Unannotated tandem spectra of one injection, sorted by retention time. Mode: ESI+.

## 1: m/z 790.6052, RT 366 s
732.554 999
605.543 386
184.073 135
604.538 72
603.533 43

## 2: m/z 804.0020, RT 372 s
745.479 999
621.485 945
783.575 281
618.554 251
782.572 217
184.073 150
784.572 141
758.569 99
801.990 72
599.495 69

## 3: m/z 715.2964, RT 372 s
574.494 999
600.509 324
184.073 148
313.272 112
574.532 91
698.398 60

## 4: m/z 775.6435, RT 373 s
717.584 999
590.562 204
184.073 187

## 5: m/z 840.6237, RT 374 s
782.568 999
840.612 236
184.073 106
699.534 106
655.562 53

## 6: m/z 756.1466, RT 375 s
738.619 999
184.074 649
576.568 642
696.490 340
615.530 295
754.540 163
282.275 133
697.484 105
264.260 97
264.278 64

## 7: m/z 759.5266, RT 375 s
184.073 999
185.075 378
757.147 107
125.000 62

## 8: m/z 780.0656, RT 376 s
721.479 999
759.569 935
597.484 774
758.562 467
760.572 432
184.072 361
758.595 200
575.501 145
760.610 110
721.567 87

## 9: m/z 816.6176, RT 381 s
758.570 999
631.562 299
675.534 281
184.073 142

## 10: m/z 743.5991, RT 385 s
602.520 999
743.600 736
184.073 260
601.515 96
628.537 86

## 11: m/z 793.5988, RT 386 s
608.559 999
606.551 390
607.555 302
652.533 191

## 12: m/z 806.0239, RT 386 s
184.073 999
747.572 676
606.550 306
623.505 152
747.506 102
340.391 81
607.566 67
747.474 58
746.548 54
804.009 41

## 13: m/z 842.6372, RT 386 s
784.584 999
657.570 146
184.073 110

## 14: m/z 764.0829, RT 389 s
579.532 999
623.502 332
340.394 55
184.073 50

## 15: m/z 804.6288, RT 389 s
746.564 999
605.547 848
184.074 145
745.476 74

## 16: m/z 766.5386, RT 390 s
625.517 999
766.545 721
339.289 110
184.073 80

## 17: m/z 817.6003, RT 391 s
676.536 999
632.566 783
759.569 183
184.073 134
631.564 87
675.535 67

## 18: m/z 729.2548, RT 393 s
549.533 999
567.552 792
548.536 764
265.273 549
184.076 479
264.264 443
547.525 319
566.545 243
339.287 188
565.525 162

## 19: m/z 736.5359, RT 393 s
184.073 999
185.076 388
186.077 175
734.230 48

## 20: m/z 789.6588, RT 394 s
604.538 999
731.608 482
605.549 286
184.073 155
603.534 88

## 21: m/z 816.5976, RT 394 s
631.567 999
675.534 351
758.567 76
184.073 55
756.552 42

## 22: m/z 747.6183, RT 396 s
729.598 999
550.491 618
184.073 513
313.274 263
314.277 239
568.504 204
567.543 191
311.257 179
549.535 178
312.264 165

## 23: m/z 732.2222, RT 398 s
184.073 999
185.076 94
591.525 84

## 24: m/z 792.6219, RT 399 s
607.557 999
651.534 484
184.073 405
734.568 325
606.553 210
605.551 142

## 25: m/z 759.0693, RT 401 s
184.073 999
185.076 126
756.559 117
735.573 86
734.565 50

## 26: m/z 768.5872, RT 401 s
768.579 999
627.536 597
184.073 149
760.583 41

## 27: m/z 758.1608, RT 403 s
184.073 999
185.074 48

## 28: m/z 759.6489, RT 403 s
184.073 999

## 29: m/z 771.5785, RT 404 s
753.606 999
760.582 431
591.552 324
573.542 278
184.073 162
262.253 97
263.256 63
590.550 58
723.489 51
572.540 50

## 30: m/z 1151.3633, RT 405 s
782.566 999
760.581 812
1151.357 560
761.581 90
783.562 85
184.071 71
723.485 63
599.492 49

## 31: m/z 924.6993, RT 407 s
792.674 999
890.635 733
810.684 376
630.619 182
809.674 71
648.624 57
264.269 42

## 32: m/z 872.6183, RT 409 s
792.671 999
687.623 183
264.270 106
184.073 91
814.631 80
612.622 57
612.597 52
630.595 40

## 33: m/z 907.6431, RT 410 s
792.669 999
890.637 752
810.681 409
809.664 162
630.607 149
630.633 94
264.270 75
629.603 72
648.638 65
612.596 44

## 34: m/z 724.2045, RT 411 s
361.275 999
364.259 649
577.519 334
583.512 291
484.286 201
279.274 103
706.514 99
203.175 42

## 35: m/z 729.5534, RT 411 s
729.560 999
711.595 615
549.544 244
588.542 146
264.268 112
340.291 87
341.297 79
265.274 77
531.538 56
339.287 54

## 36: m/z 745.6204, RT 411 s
745.613 999
604.539 868
184.074 386
603.538 70

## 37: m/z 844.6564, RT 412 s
786.601 999
844.647 306
703.567 135
184.073 110

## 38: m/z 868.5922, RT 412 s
810.601 999
683.597 114
184.073 95

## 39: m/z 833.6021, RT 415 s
650.521 999
774.515 980
775.609 755
184.072 203
649.511 153
605.552 125
746.554 83
774.594 49

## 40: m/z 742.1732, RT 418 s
683.498 999
562.558 618
627.536 597
601.509 582
724.601 524
601.534 387
278.285 286
264.269 270
725.528 260
683.542 182

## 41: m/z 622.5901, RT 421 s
622.589 999
605.484 127
604.581 123
59.063 108
262.259 80
587.611 38
546.535 37
604.549 29
337.269 22
604.620 20

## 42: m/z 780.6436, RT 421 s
762.625 999
264.269 517
600.579 454
722.598 407
582.565 156
262.256 116
618.616 99
184.075 85
639.563 67
611.550 66

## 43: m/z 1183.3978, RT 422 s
1183.387 999
1120.698 519
1120.364 389
1177.719 143
937.108 133
1178.041 133
289.151 122
1087.339 108
1050.186 102
993.651 98

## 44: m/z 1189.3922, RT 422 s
1183.719 999
1184.054 853
1120.693 270
1121.031 213
1173.771 104
1189.388 97
289.152 82
1139.710 75
1178.375 74
1184.388 72

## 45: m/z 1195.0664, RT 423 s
1183.722 999
1184.056 885
1120.695 398
1121.030 253
1178.043 107
1173.757 95
1189.401 92
289.151 82
1184.396 79
1189.731 75

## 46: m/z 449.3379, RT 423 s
449.342 999
59.063 698

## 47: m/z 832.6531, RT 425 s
774.596 999
184.073 132
773.503 58
649.513 56

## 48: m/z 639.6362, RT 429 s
639.634 999
88.113 223
534.528 101
622.395 49
264.272 47
283.261 44
552.528 30
284.268 29
312.301 23
552.554 22

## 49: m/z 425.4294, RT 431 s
339.382 999
383.409 500
338.382 196
365.401 114
382.405 41

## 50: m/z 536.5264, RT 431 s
536.532 999
265.272 334
266.278 179
264.268 163
283.284 57
518.515 40
264.285 39
252.266 34
518.539 32
282.284 29

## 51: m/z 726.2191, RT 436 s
339.289 999
579.550 432
388.252 272
585.516 234
337.281 228
583.557 222
388.269 222
390.275 163
585.551 100
601.141 68

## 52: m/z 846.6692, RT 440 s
788.616 999
846.663 257
184.073 108

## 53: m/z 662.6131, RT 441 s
644.599 999
626.590 359
264.272 308
493.249 89
494.266 84
606.381 81
262.251 73
614.584 60
550.307 49

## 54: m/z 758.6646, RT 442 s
740.631 999
578.577 327
265.271 149
264.268 140
577.573 125
560.565 96
184.072 57
266.276 47
576.569 44
596.585 41

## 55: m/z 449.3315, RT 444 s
59.064 999

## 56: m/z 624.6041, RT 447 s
624.605 999
606.581 251
59.063 121
264.267 84
588.570 78
548.537 32
252.268 21
353.275 19
282.280 16
576.569 15

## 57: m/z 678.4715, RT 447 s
661.440 999
661.475 319
549.318 307
580.538 261
605.393 205
493.255 185
661.512 123
335.252 116
620.599 99
605.359 78

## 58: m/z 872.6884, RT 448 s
687.627 999
814.631 172

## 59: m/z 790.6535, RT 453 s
605.552 999
184.074 407
185.077 128
264.269 120
610.593 120
262.254 103
628.604 56
186.077 48

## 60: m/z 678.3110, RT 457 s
663.443 999
580.549 644
580.531 484
663.464 250
607.382 191
563.546 184
661.471 150
551.310 91
495.256 86
177.108 77

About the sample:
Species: Mus musculus
Time: 24 weeks of age
Treatment: high-fat diet
Strain: C57BL/6
Material: dorsal root ganglia
Data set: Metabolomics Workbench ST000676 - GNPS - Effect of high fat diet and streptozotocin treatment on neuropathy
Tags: Metabolomics Workbench, ST000676, MS analysis
MassIVE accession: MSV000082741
